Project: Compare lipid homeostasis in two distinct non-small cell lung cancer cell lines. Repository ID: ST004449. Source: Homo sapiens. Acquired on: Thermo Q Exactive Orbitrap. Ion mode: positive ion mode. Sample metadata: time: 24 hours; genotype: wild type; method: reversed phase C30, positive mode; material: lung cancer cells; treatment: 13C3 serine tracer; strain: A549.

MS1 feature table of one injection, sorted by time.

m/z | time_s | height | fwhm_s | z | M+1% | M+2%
862.5716 | 1146 | 3.1e5 | 8 | 1 | 63 | 74
799.7393 | 1146 | 2.0e5 | 103 | - | - | -
579.5462 | 1146 | 1.8e5 | 5 | - | - | -
632.6083 | 1147 | 3.5e5 | 47 | - | - | -
506.4938 | 1147 | 2.6e5 | 5 | - | - | -
772.6212 | 1147 | 2.1e5 | 15 | 1 | 54 | -
596.6085 | 1147 | 2.0e5 | 4 | - | - | -
589.5668 | 1148 | 2.6e5 | 28 | - | - | -
551.5508 | 1148 | 2.5e5 | 5 | - | - | -
770.5698 | 1148 | 2.5e5 | 8 | 1 | 65 | -
904.6167 | 1148 | 1.8e5 | 15 | - | - | -
548.5405 | 1149 | 2.2e5 | 6 | - | - | -
566.5516 | 1149 | 2.4e5 | 6 | 1 | 45 | 43
1369.3858 | 1150 | 9.4e5 | 4 | 1 | 85 | 65
725.6079 | 1150 | 8.6e5 | 14 | - | - | -
725.6878 | 1150 | 8.5e5 | 13 | - | - | -
1397.4166 | 1150 | 6.8e5 | 4 | 1 | 96 | 83
1368.3849 | 1150 | 5.8e5 | 4 | - | - | -
1396.4130 | 1150 | 4.7e5 | 4 | - | - | -
739.7036 | 1150 | 4.1e5 | 18 | - | - | -
812.5937 | 1150 | 1.9e5 | 14 | - | - | -
462.3062 | 1150 | 1.9e5 | 45 | - | - | -
492.4047 | 1151 | 2.6e5 | 18 | - | - | -
904.6932 | 1151 | 2.0e5 | 29 | - | - | -
1130.2958 | 1151 | 1.8e5 | 5 | 1 | 99 | -
609.5931 | 1152 | 2.9e5 | 13 | 1 | 43 | -
268.2997 | 1152 | 2.5e5 | 4 | - | - | -
480.3084 | 1153 | 9.0e5 | 11 | 1 | 34 | -
736.5047 | 1153 | 6.7e5 | 10 | 1 | 50 | 47
796.5613 | 1153 | 5.2e5 | 5 | 1 | 47 | 32
339.2891 | 1153 | 1.8e5 | 19 | - | - | -
1007.8636 | 1154 | 3.5e5 | 16 | - | - | -
740.7012 | 1154 | 3.4e5 | 9 | - | - | -
588.5545 | 1154 | 3.2e5 | 49 | - | - | -
835.6272 | 1154 | 2.8e5 | 10 | 1 | 59 | -
404.2358 | 1154 | 2.7e5 | 21 | - | - | -
818.5443 | 1154 | 2.7e5 | 11 | - | - | -
663.5801 | 1154 | 2.4e5 | 10 | 1 | 65 | -
358.3099 | 1154 | 1.9e5 | 8 | - | - | -
772.5855 | 1155 | 4.9e5 | 9 | 1 | 47 | -
582.5818 | 1155 | 2.6e5 | 7 | - | - | -
723.7088 | 1155 | 2.1e5 | 5 | - | - | -
720.5539 | 1155 | 5.6e5 | 6 | 1 | 49 | 46
385.3461 | 1155 | 5.4e5 | 6 | - | - | -
765.6104 | 1155 | 2.2e5 | 9 | - | - | -
815.6348 | 1156 | 3.3e5 | 13 | - | - | -
502.2928 | 1156 | 3.1e5 | 8 | - | - | -
846.5775 | 1156 | 2.7e5 | 8 | 1 | 61 | -
905.6907 | 1156 | 2.7e5 | 9 | 1 | 38 | 92
759.6378 | 1156 | 2.7e5 | 11 | - | - | -
549.5365 | 1156 | 1.8e5 | 38 | - | - | -
506.4934 | 1158 | 4.7e5 | 5 | - | - | -
605.5495 | 1158 | 3.7e5 | 9 | 1 | 52 | -
768.5511 | 1159 | 9.3e5 | 9 | 1 | 56 | 41
814.6319 | 1159 | 6.4e5 | 14 | - | - | -
810.5983 | 1159 | 4.6e5 | 13 | 1 | 59 | -
784.5823 | 1159 | 3.9e5 | 9 | 1 | 50 | -
790.5320 | 1159 | 3.2e5 | 8 | 1 | 66 | -
507.4966 | 1159 | 2.9e5 | 6 | - | - | -
861.2735 | 1159 | 2.4e5 | 3 | 1 | 72 | -
1032.9456 | 1159 | 1.8e5 | 10 | - | - | -
860.2724 | 1160 | 2.6e5 | 5 | - | - | -
879.6528 | 1161 | 9.0e5 | 42 | 1 | 62 | -
500.3794 | 1161 | 1.9e5 | 13 | - | - | -
633.6128 | 1161 | 1.9e5 | 29 | - | - | -
908.6930 | 1161 | 1.8e5 | 6 | - | - | -
755.7023 | 1161 | 8.9e5 | 8 | - | - | -
726.6852 | 1161 | 4.9e5 | 7 | - | - | -
754.7389 | 1161 | 2.4e5 | 37 | 1 | 38 | -
756.7036 | 1162 | 7.3e5 | 8 | 1 | 37 | -
763.6747 | 1162 | 7.2e5 | 43 | 1 | 41 | -
812.7070 | 1162 | 2.5e5 | 12 | - | - | -
692.7030 | 1163 | 3.9e5 | 8 | - | - | -
735.7334 | 1163 | 3.7e5 | 8 | 1 | 50 | -
478.3879 | 1163 | 2.2e5 | 9 | - | - | -
710.6559 | 1164 | 1.8e5 | 23 | - | - | -
724.6720 | 1166 | 2.0e5 | 9 | - | - | -
885.6256 | 1167 | 1.8e5 | 7 | - | - | -
644.5821 | 1168 | 2.9e5 | 6 | - | - | -
1470.4336 | 1168 | 2.5e5 | 6 | 1 | 126 | -
1385.2236 | 1168 | 2.1e5 | 15 | - | - | -
726.7118 | 1169 | 9.1e5 | 43 | - | - | -
1443.4028 | 1169 | 6.9e5 | 5 | 1 | 107 | 74
772.2734 | 1169 | 3.5e5 | 5 | - | - | -
670.5990 | 1169 | 3.5e5 | 6 | - | - | -
505.5092 | 1169 | 2.2e5 | 44 | - | - | -
696.6142 | 1170 | 2.0e5 | 3 | - | - | -
732.5932 | 1171 | 4.4e5 | 12 | 1 | 57 | -
711.5301 | 1172 | 7.3e5 | 11 | 1 | 51 | 31
484.2696 | 1172 | 2.2e5 | 21 | - | - | -
1205.3140 | 1172 | 1.9e5 | 7 | 1 | 107 | -
760.6215 | 1173 | 5.3e5 | 9 | 1 | 64 | -
624.6397 | 1173 | 3.2e5 | 7 | 1 | 58 | -
673.5884 | 1173 | 1.9e5 | 46 | - | - | -
737.5462 | 1173 | 2.0e5 | 11 | 1 | 56 | -
704.6576 | 1175 | 9.2e5 | 385 | - | - | -
574.3163 | 1175 | 7.4e5 | 39 | - | - | -
635.6461 | 1175 | 3.8e5 | 7 | 1 | 52 | -
904.6943 | 1175 | 2.7e5 | 13 | - | - | -
791.7340 | 1175 | 2.2e5 | 41 | - | - | -
655.6138 | 1176 | 7.2e5 | 7 | 1 | 59 | -
813.6759 | 1176 | 6.0e5 | 9 | 1 | 41 | -
907.7043 | 1176 | 5.3e5 | 9 | 1 | 71 | 105
906.7045 | 1176 | 2.8e5 | 7 | - | - | -
812.6719 | 1177 | 3.5e5 | 9 | - | - | -
696.6140 | 1178 | 1.9e5 | 6 | - | - | -
715.6344 | 1178 | 1.8e5 | 12 | - | - | -
554.5507 | 1179 | 6.2e5 | 5 | 1 | 33 | -
811.6686 | 1179 | 5.6e5 | 13 | - | - | -
971.8949 | 1180 | 2.5e5 | 9 | - | - | -
577.4477 | 1180 | 2.2e5 | 32 | - | - | -
578.5508 | 1181 | 8.9e5 | 6 | 1 | 43 | -
580.5568 | 1181 | 3.4e5 | 6 | - | - | -
999.9255 | 1181 | 3.2e5 | 7 | - | - | -
1545.4511 | 1184 | 2.9e5 | 5 | 1 | 128 | 91
786.6574 | 1184 | 2.5e5 | 12 | - | - | -
617.5114 | 1185 | 8.4e5 | 6 | 1 | 45 | -
749.7477 | 1185 | 5.9e5 | 7 | 1 | 56 | -
1516.4235 | 1185 | 3.8e5 | 5 | 1 | 150 | -
586.5407 | 1185 | 7.7e5 | 5 | - | - | -
614.5722 | 1185 | 7.3e5 | 6 | 1 | 46 | -
591.4958 | 1185 | 7.1e5 | 6 | 1 | 40 | -
551.5029 | 1185 | 4.0e5 | 7 | - | - | -
787.6608 | 1185 | 3.4e5 | 10 | 1 | 44 | -
633.4855 | 1185 | 2.1e5 | 5 | - | - | -
579.5821 | 1185 | 2.1e5 | 6 | - | - | -
607.4706 | 1185 | 1.9e5 | 6 | - | - | -
313.2735 | 1186 | 5.5e5 | 6 | - | - | -
785.6534 | 1186 | 4.2e5 | 11 | - | - | -
638.5723 | 1186 | 3.4e5 | 6 | - | - | -
756.6351 | 1186 | 2.7e5 | 11 | - | - | -
577.5180 | 1186 | 2.3e5 | 9 | - | - | -
339.2892 | 1186 | 2.1e5 | 9 | - | - | -
945.8949 | 1188 | 5.1e5 | 7 | 1 | 48 | -
784.6613 | 1188 | 4.4e5 | 9 | - | - | -
404.3523 | 1188 | 1.9e5 | 16 | - | - | -
996.9102 | 1188 | 1.9e5 | 12 | - | - | -
782.6511 | 1189 | 4.7e5 | 5 | 1 | 48 | -
822.6425 | 1189 | 3.6e5 | 5 | 1 | 61 | 92
802.6677 | 1190 | 4.5e5 | 7 | 1 | 41 | -
800.6606 | 1190 | 4.1e5 | 7 | 1 | 79 | -
519.4056 | 1190 | 1.9e5 | 14 | - | - | -
388.3783 | 1191 | 3.5e5 | 19 | - | - | -
706.5740 | 1191 | 2.3e5 | 7 | 1 | 51 | -
987.8874 | 1191 | 1.9e5 | 15 | - | - | -
408.3107 | 1191 | 1.8e5 | 13 | - | - | -
420.3472 | 1191 | 2.1e5 | 19 | - | - | -
846.2920 | 1193 | 4.3e5 | 4 | 1 | 70 | 69
834.6703 | 1194 | 4.7e5 | 5 | - | - | -
810.6800 | 1194 | 3.4e5 | 8 | - | - | -
832.6632 | 1194 | 2.0e5 | 4 | - | - | -
812.6883 | 1195 | 5.7e5 | 5 | - | - | -
579.5825 | 1195 | 3.1e5 | 6 | - | - | -
757.6991 | 1195 | 2.9e5 | 9 | - | - | -
764.5360 | 1195 | 2.7e5 | 8 | - | - | -
680.7038 | 1195 | 2.4e5 | 8 | - | - | -
818.6632 | 1195 | 2.2e5 | 7 | - | - | -
794.6786 | 1195 | 1.9e5 | 4 | - | - | -
792.6465 | 1196 | 6.9e5 | 8 | 1 | 52 | 43
722.7495 | 1196 | 5.8e5 | 8 | 1 | 48 | -
764.6163 | 1196 | 4.9e5 | 8 | 1 | 64 | 43
673.6425 | 1196 | 3.9e5 | 8 | - | - | -
769.5720 | 1196 | 3.1e5 | 9 | - | - | -
411.3832 | 1196 | 2.8e5 | 4 | - | - | -
781.7270 | 1196 | 2.5e5 | 8 | - | - | -
707.7147 | 1196 | 2.4e5 | 4 | - | - | -
905.6994 | 1196 | 2.3e5 | 8 | - | - | -
480.3083 | 1196 | 2.3e5 | 10 | - | - | -
784.7278 | 1196 | 2.1e5 | 7 | - | - | -
272.1854 | 1196 | 1.8e5 | 69 | - | - | -
1338.2522 | 1197 | 7.6e5 | 5 | 1 | 97 | 58
843.6906 | 1197 | 3.5e5 | 6 | - | - | -
403.3680 | 1197 | 3.3e5 | 6 | - | - | -
790.6306 | 1197 | 2.1e5 | 13 | - | - | -
708.7340 | 1197 | 5.9e5 | 9 | 1 | 54 | -
798.7818 | 1197 | 3.2e5 | 9 | - | - | -
953.8648 | 1197 | 2.6e5 | 9 | - | - | -
548.5035 | 1197 | 1.9e5 | 13 | - | - | -
691.6114 | 1198 | 7.9e5 | 8 | 1 | 61 | -
1591.4394 | 1198 | 5.2e5 | 5 | 1 | 102 | 81
756.6983 | 1198 | 4.5e5 | 16 | - | - | -
580.5662 | 1198 | 3.9e5 | 7 | - | - | -
582.5727 | 1198 | 2.5e5 | 6 | - | - | -
774.6009 | 1198 | 2.4e5 | 13 | - | - | -
706.7169 | 1198 | 2.0e5 | 9 | - | - | -
746.3260 | 1199 | 6.6e5 | 6 | 1 | 50 | -
739.7030 | 1199 | 4.4e5 | 9 | - | - | -
740.5765 | 1199 | 4.0e5 | 13 | - | - | -
779.7143 | 1199 | 4.0e5 | 9 | 1 | 63 | -
1620.4667 | 1199 | 3.3e5 | 5 | 1 | 102 | -
1590.4397 | 1199 | 2.7e5 | 4 | - | - | -
826.6766 | 1199 | 2.1e5 | 6 | - | - | -
408.3104 | 1199 | 2.0e5 | 9 | - | - | -
784.6669 | 1200 | 5.5e5 | 6 | 1 | 66 | -
808.6583 | 1200 | 4.2e5 | 9 | - | - | -
748.6219 | 1200 | 3.8e5 | 11 | 1 | 43 | -
387.3448 | 1200 | 3.3e5 | 10 | - | - | -
696.6481 | 1200 | 2.8e5 | 20 | - | - | -
646.6126 | 1200 | 2.7e5 | 5 | - | - | -
835.6678 | 1200 | 2.4e5 | 12 | 1 | 66 | -
725.6875 | 1201 | 8.0e5 | 8 | - | - | -
786.6743 | 1201 | 7.1e5 | 4 | - | - | -
806.6480 | 1201 | 3.1e5 | 8 | 1 | 46 | -
768.6634 | 1201 | 2.1e5 | 4 | - | - | -
842.6641 | 1202 | 2.3e5 | 11 | - | - | -
694.4956 | 1203 | 2.0e5 | 9 | - | - | -
783.7353 | 1204 | 8.1e5 | 8 | 1 | 61 | 20
828.7920 | 1204 | 6.5e5 | 6 | 1 | 68 | -
695.6440 | 1204 | 3.4e5 | 16 | - | - | -
763.7649 | 1204 | 2.5e5 | 7 | 1 | 55 | -
1008.3087 | 1204 | 2.2e5 | 4 | - | - | -
740.7006 | 1205 | 6.1e5 | 18 | 1 | 62 | -
961.8320 | 1205 | 4.3e5 | 7 | 1 | 67 | -
897.6543 | 1205 | 1.8e5 | 9 | - | - | -
616.4616 | 1206 | 2.3e5 | 10 | - | - | -
365.3200 | 1207 | 4.0e5 | 7 | 1 | 34 | -
577.4474 | 1207 | 2.5e5 | 15 | - | - | -
996.9090 | 1207 | 1.9e5 | 15 | 1 | 93 | -
816.6472 | 1209 | 3.4e5 | 15 | - | - | -
945.8963 | 1210 | 6.3e5 | 9 | 1 | 59 | -
836.6590 | 1210 | 2.3e5 | 6 | 1 | 71 | 76
1665.4600 | 1211 | 5.7e5 | 4 | 1 | 90 | 79
672.6126 | 1211 | 4.0e5 | 8 | 1 | 59 | 33
670.6002 | 1211 | 3.7e5 | 6 | - | - | -
724.6420 | 1211 | 3.6e5 | 7 | 1 | 59 | -
1694.4883 | 1211 | 2.8e5 | 4 | 1 | 84 | -
720.6159 | 1211 | 2.6e5 | 8 | - | - | -
609.5457 | 1211 | 2.5e5 | 5 | - | - | -
793.5707 | 1211 | 2.1e5 | 13 | - | - | -
722.5272 | 1211 | 1.9e5 | 4 | - | - | -
311.2578 | 1212 | 4.0e5 | 5 | - | - | -
1664.4558 | 1212 | 3.3e5 | 5 | - | - | -
796.6656 | 1212 | 3.1e5 | 6 | 1 | 73 | 76
520.5089 | 1213 | 7.8e5 | 5 | 1 | 38 | -
1025.9381 | 1213 | 6.6e5 | 6 | - | - | -
1161.9084 | 1213 | 5.9e5 | 5 | 1 | 51 | 26
742.6471 | 1213 | 5.8e5 | 8 | 1 | 56 | -
1264.1156 | 1213 | 3.7e5 | 12 | 1 | 108 | -
1024.9398 | 1213 | 3.6e5 | 8 | - | - | -
950.8725 | 1213 | 3.3e5 | 7 | - | - | -
749.6496 | 1213 | 2.0e5 | 4 | - | - | -
1040.9704 | 1214 | 8.8e5 | 6 | 1 | 58 | -
766.6355 | 1214 | 3.2e5 | 4 | 1 | 62 | -
949.8698 | 1214 | 2.8e5 | 6 | - | - | -
726.6473 | 1214 | 2.7e5 | 7 | 1 | 63 | -
522.5158 | 1214 | 2.7e5 | 5 | - | - | -
740.6352 | 1214 | 2.1e5 | 13 | - | - | -
734.6059 | 1215 | 6.6e5 | 7 | 1 | 54 | 32
920.3112 | 1215 | 4.8e5 | 6 | - | - | -
921.3116 | 1215 | 4.5e5 | 5 | 1 | 93 | -
1364.1942 | 1215 | 2.3e5 | 7 | - | - | -
1309.1744 | 1215 | 2.2e5 | 10 | - | - | -
762.6364 | 1215 | 5.0e5 | 5 | 1 | 68 | 80
663.6754 | 1216 | 4.6e5 | 7 | 1 | 48 | -
652.6714 | 1218 | 3.4e5 | 6 | - | - | -
999.8722 | 1218 | 2.4e5 | 20 | - | - | -
708.7334 | 1218 | 2.0e5 | 4 | - | - | -
698.6511 | 1219 | 3.5e5 | 16 | - | - | -
817.7065 | 1219 | 2.4e5 | 14 | - | - | -
622.6050 | 1220 | 1.9e5 | 4 | - | - | -
427.3932 | 1221 | 8.3e5 | 6 | 1 | 35 | -
420.3383 | 1221 | 2.9e5 | 5 | - | - | -
646.6338 | 1221 | 2.5e5 | 22 | - | - | -
620.5980 | 1221 | 2.2e5 | 7 | - | - | -
370.3528 | 1221 | 2.0e5 | 11 | - | - | -
480.3966 | 1221 | 1.8e5 | 5 | - | - | -
403.3124 | 1221 | 8.1e5 | 5 | 1 | 31 | 41
800.6898 | 1221 | 2.8e5 | 4 | - | - | -
798.6817 | 1221 | 2.3e5 | 7 | 1 | 77 | -
791.7339 | 1221 | 2.1e5 | 40 | - | - | -
811.7044 | 1221 | 2.0e5 | 16 | - | - | -
953.8631 | 1222 | 4.3e5 | 8 | 1 | 88 | -
842.8070 | 1223 | 4.5e5 | 4 | 1 | 50 | -
797.7489 | 1224 | 3.9e5 | 7 | 1 | 72 | -
1027.9130 | 1224 | 2.5e5 | 19 | - | - | -
1769.5038 | 1224 | 2.4e5 | 3 | - | - | -
1738.4745 | 1224 | 2.3e5 | 4 | 1 | 147 | -
777.7800 | 1224 | 1.9e5 | 3 | - | - | -
1767.5061 | 1224 | 1.9e5 | 4 | - | - | -
791.6915 | 1226 | 2.1e5 | 15 | 1 | 69 | -
739.5993 | 1227 | 2.7e5 | 21 | - | - | -
764.6780 | 1227 | 2.2e5 | 40 | - | - | -
579.5346 | 1227 | 9.5e5 | 6 | 1 | 39 | -
619.5271 | 1227 | 8.4e5 | 5 | 1 | 43 | -
1366.2086 | 1227 | 2.7e5 | 11 | 1 | 104 | 65
656.5812 | 1227 | 2.6e5 | 7 | - | - | -
635.5016 | 1227 | 2.3e5 | 3 | - | - | -
646.6124 | 1228 | 2.2e5 | 17 | - | - | -
614.5717 | 1229 | 8.4e5 | 5 | 1 | 53 | 18
640.5862 | 1229 | 7.5e5 | 8 | - | - | -
981.9008 | 1229 | 4.0e5 | 6 | 1 | 65 | -
341.3047 | 1229 | 3.9e5 | 6 | - | - | -
847.6545 | 1229 | 1.9e5 | 18 | 1 | 60 | -
1325.2039 | 1230 | 7.8e5 | 7 | 1 | 101 | 48
1283.1592 | 1230 | 6.8e5 | 4 | 1 | 71 | 34
1297.1746 | 1230 | 5.6e5 | 7 | 1 | 101 | 44
873.7492 | 1230 | 3.7e5 | 5 | 1 | 66 | 93
1310.1727 | 1230 | 2.5e5 | 26 | - | - | -
313.2735 | 1230 | 2.5e5 | 7 | - | - | -
866.6499 | 1230 | 2.2e5 | 7 | - | - | -
1291.2202 | 1231 | 6.2e5 | 6 | 1 | 95 | -
801.6843 | 1232 | 3.0e5 | 13 | - | - | -
694.4962 | 1232 | 2.1e5 | 32 | - | - | -
649.6320 | 1233 | 9.6e5 | 7 | - | - | -
803.6922 | 1233 | 2.4e5 | 6 | - | - | -
784.6661 | 1233 | 1.8e5 | 12 | - | - | -
995.3308 | 1233 | 5.2e5 | 5 | 1 | 68 | -
994.3311 | 1233 | 5.0e5 | 4 | - | - | -
672.6156 | 1233 | 4.8e5 | 7 | 1 | 27 | -
609.5931 | 1233 | 1.9e5 | 17 | - | - | -
987.8879 | 1234 | 2.3e5 | 23 | - | - | -
450.2847 | 1234 | 2.2e5 | 8 | - | - | -
756.7335 | 1235 | 7.3e5 | 6 | 1 | 66 | -
722.7498 | 1235 | 7.1e5 | 6 | 1 | 46 | -
1812.4919 | 1235 | 2.7e5 | 3 | 1 | 141 | -
606.4683 | 1235 | 2.0e5 | 10 | - | - | -
740.7004 | 1236 | 4.6e5 | 17 | 1 | 62 | -
1816.4909 | 1236 | 2.9e5 | 4 | 1 | 96 | -
582.5823 | 1236 | 2.8e5 | 8 | 1 | 39 | -
820.6782 | 1236 | 2.7e5 | 6 | 1 | 60 | -
518.4939 | 1236 | 2.5e5 | 4 | - | - | -
712.7199 | 1236 | 1.9e5 | 25 | - | - | -
754.7173 | 1237 | 2.9e5 | 7 | 1 | 65 | -
792.6468 | 1237 | 2.8e5 | 5 | - | - | -
709.6131 | 1238 | 2.1e5 | 24 | - | - | -
896.6510 | 1239 | 6.1e5 | 38 | - | - | -
622.6122 | 1239 | 6.0e5 | 9 | - | - | -
1025.9362 | 1239 | 5.9e5 | 8 | - | - | -
645.6305 | 1239 | 4.7e5 | 6 | - | - | -
1368.2246 | 1239 | 3.2e5 | 6 | 1 | 96 | 82
711.6400 | 1239 | 2.3e5 | 23 | - | - | -
624.6198 | 1239 | 9.6e5 | 5 | - | - | -
606.6091 | 1239 | 9.4e5 | 6 | 1 | 43 | -
794.6857 | 1239 | 8.5e5 | 6 | 1 | 61 | -
1161.9087 | 1239 | 6.2e5 | 4 | 1 | 82 | -
604.6025 | 1239 | 5.7e5 | 8 | 1 | 59 | -
623.6161 | 1239 | 4.6e5 | 6 | - | - | -
949.8694 | 1239 | 4.3e5 | 7 | - | - | -
1024.9385 | 1239 | 3.7e5 | 8 | - | - | -
634.6392 | 1239 | 2.9e5 | 9 | - | - | -
367.3357 | 1239 | 2.2e5 | 6 | - | - | -
1078.9650 | 1239 | 2.0e5 | 5 | - | - | -
1077.9639 | 1239 | 1.9e5 | 7 | - | - | -
645.6041 | 1239 | 1.8e5 | 9 | - | - | -
834.6787 | 1240 | 8.5e5 | 6 | 1 | 71 | -
519.4051 | 1240 | 2.0e5 | 39 | - | - | -
610.5768 | 1241 | 5.4e5 | 9 | - | - | -
852.6578 | 1241 | 1.9e5 | 5 | - | - | -
565.5191 | 1242 | 3.1e5 | 7 | - | - | -
312.2531 | 1242 | 1.9e5 | 55 | - | - | -
950.8748 | 1243 | 2.9e5 | 8 | - | - | -
1057.9683 | 1243 | 1.8e5 | 42 | - | - | -
1054.9873 | 1243 | 1.8e5 | 3 | - | - | -
726.6856 | 1244 | 3.2e5 | 19 | - | - | -
975.9426 | 1245 | 7.1e5 | 8 | 1 | 89 | 32
758.3835 | 1245 | 6.5e5 | 6 | 1 | 36 | -
774.3577 | 1245 | 4.2e5 | 7 | 1 | 46 | -
723.7080 | 1245 | 1.9e5 | 6 | - | - | -
781.4593 | 1245 | 5.4e5 | 5 | - | - | -
1887.5121 | 1245 | 3.8e5 | 4 | 1 | 104 | -
533.5406 | 1245 | 2.4e5 | 25 | - | - | -
606.4683 | 1245 | 2.2e5 | 39 | - | - | -
635.4896 | 1245 | 1.9e5 | 27 | - | - | -
630.6187 | 1249 | 8.6e5 | 4 | 1 | 46 | 58
1068.3497 | 1249 | 4.1e5 | 5 | 1 | 102 | 92
223.0635 | 1249 | 1.9e5 | 8 | - | - | -
772.6896 | 1250 | 2.9e5 | 9 | 1 | 65 | -
646.6124 | 1250 | 1.9e5 | 6 | - | - | -
726.6610 | 1252 | 7.9e5 | 6 | 1 | 44 | -
1294.1629 | 1252 | 4.7e5 | 9 | 1 | 88 | 42
663.5930 | 1252 | 3.7e5 | 6 | 1 | 48 | -
339.2893 | 1252 | 2.2e5 | 6 | - | - | -
656.5817 | 1252 | 2.0e5 | 7 | - | - | -
1009.9679 | 1252 | 1.8e5 | 39 | - | - | -
1202.3358 | 1252 | 7.3e5 | 5 | - | - | -
1339.2208 | 1252 | 2.6e5 | 10 | 1 | 78 | -
814.7138 | 1252 | 1.8e5 | 8 | - | - | -
1231.3641 | 1253 | 2.2e5 | 5 | 1 | 100 | -
724.7299 | 1253 | 2.1e5 | 8 | - | - | -
1962.5301 | 1254 | 2.8e5 | 4 | 1 | 79 | 66
756.7331 | 1254 | 2.6e5 | 11 | 1 | 69 | -
800.7240 | 1254 | 1.8e5 | 17 | - | - | -
626.6359 | 1255 | 2.3e5 | 6 | - | - | -
838.6845 | 1255 | 2.0e5 | 12 | - | - | -
852.7277 | 1256 | 2.4e5 | 10 | - | - | -
981.9004 | 1257 | 5.2e5 | 6 | 1 | 66 | -
839.6898 | 1257 | 2.8e5 | 14 | - | - | -
826.7118 | 1257 | 2.2e5 | 5 | - | - | -
757.6986 | 1257 | 1.9e5 | 19 | - | - | -
578.5508 | 1257 | 1.8e5 | 10 | - | - | -
828.7216 | 1258 | 3.0e5 | 4 | - | - | -
558.4209 | 1258 | 2.2e5 | 101 | - | - | -
620.6245 | 1259 | 4.6e5 | 6 | - | - | -
690.6280 | 1259 | 3.8e5 | 5 | - | - | -
1044.9560 | 1259 | 1.9e5 | 13 | - | - | -
636.6286 | 1261 | 5.6e5 | 6 | - | - | -
618.6180 | 1261 | 5.0e5 | 8 | 1 | 62 | -
1000.8731 | 1261 | 2.0e5 | 17 | - | - | -
577.4474 | 1262 | 2.5e5 | 9 | - | - | -
789.6132 | 1262 | 1.9e5 | 21 | - | - | -
